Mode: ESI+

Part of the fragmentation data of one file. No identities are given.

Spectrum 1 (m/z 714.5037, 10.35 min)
714.504  100

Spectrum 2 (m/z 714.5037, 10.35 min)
714.504  100
79.390  5

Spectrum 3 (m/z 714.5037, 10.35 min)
714.504  100
79.390  5

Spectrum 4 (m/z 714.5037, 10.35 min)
714.500  100

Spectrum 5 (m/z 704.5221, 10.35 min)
704.522  100

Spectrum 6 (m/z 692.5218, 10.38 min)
692.522  100

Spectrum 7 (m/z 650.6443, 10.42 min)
202.078  100
111.020  58
110.020  26
112.018  24
203.081  13
144.982  10
184.985  10
139.988  7
182.985  7
154.990  6
81.045  5
146.980  5
608.428  4
171.149  4

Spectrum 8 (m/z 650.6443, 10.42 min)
650.643  100
632.633  76

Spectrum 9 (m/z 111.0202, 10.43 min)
111.020  100
88.004  90
99.013  29
97.009  24
90.008  21
87.004  17
100.014  13
42.034  13
78.999  11
77.999  9
89.002  8

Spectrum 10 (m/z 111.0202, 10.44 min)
111.020  100
98.512  29
99.512  20
100.510  8
109.022  3
97.514  2

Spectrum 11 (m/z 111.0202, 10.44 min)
111.020  100
88.004  89
99.013  29
97.009  24
90.008  19
87.004  16
42.034  14
78.999  11
100.014  10
89.002  7
77.999  6

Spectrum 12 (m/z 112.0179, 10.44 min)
112.018  100
89.002  92
100.014  32
98.007  22
101.011  20
42.034  13
79.997  13
88.004  10

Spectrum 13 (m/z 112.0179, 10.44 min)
100.510  100
112.018  99
89.002  54
91.505  20

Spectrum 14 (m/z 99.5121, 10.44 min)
99.512  100
97.514  9

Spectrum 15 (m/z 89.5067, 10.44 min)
87.004  100

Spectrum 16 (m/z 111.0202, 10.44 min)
88.004  100
111.020  34
97.010  23
87.004  16
42.034  13
99.013  10
89.002  9
90.008  8
78.999  7
100.014  6
77.999  5

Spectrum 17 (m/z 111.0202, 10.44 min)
88.004  100
111.020  35
87.004  23
42.034  22
97.009  21
99.013  15
78.999  14
90.008  12
77.999  10
89.002  9

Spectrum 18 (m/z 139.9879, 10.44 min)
116.972  100
139.988  98

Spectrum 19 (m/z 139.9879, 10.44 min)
139.988  100
116.972  83

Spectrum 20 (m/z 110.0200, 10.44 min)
110.020  100
98.512  61
89.507  47
99.512  39
90.507  22
100.510  13
91.505  10
97.514  4
88.509  3

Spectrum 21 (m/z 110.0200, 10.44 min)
87.004  100
110.020  90
77.999  40
42.034  14
88.004  10
99.014  9
90.008  7
98.014  7
68.993  6
89.008  5
96.009  3

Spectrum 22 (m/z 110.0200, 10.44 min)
87.004  100
110.020  82
77.999  45
42.034  13
99.013  9
98.014  7
90.008  7
68.993  7
89.008  6
88.004  5
96.009  3

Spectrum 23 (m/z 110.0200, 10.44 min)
110.020  100
87.004  98
77.999  42
42.034  15
88.004  9
99.013  8
90.008  8
98.014  7
68.993  6
89.008  5
96.009  3

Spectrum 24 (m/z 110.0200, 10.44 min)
110.020  100
87.004  98
77.999  44
42.034  15
98.014  10
99.013  8
89.008  8
90.008  7
68.993  5
96.009  4

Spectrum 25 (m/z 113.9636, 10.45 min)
102.508  100

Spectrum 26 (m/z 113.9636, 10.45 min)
102.508  100

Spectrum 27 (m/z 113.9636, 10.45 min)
114.091  100
113.517  90

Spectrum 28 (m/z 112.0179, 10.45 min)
89.002  100
112.018  34
98.007  24
42.034  13
88.004  10
100.014  10
79.997  9
101.011  7

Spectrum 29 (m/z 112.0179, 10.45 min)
112.018  100
100.510  92
89.002  78

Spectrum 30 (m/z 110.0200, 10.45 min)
87.004  100
77.999  48
110.020  36
88.004  19
42.034  16
97.009  5
99.013  4
90.008  4
96.009  3
68.993  3
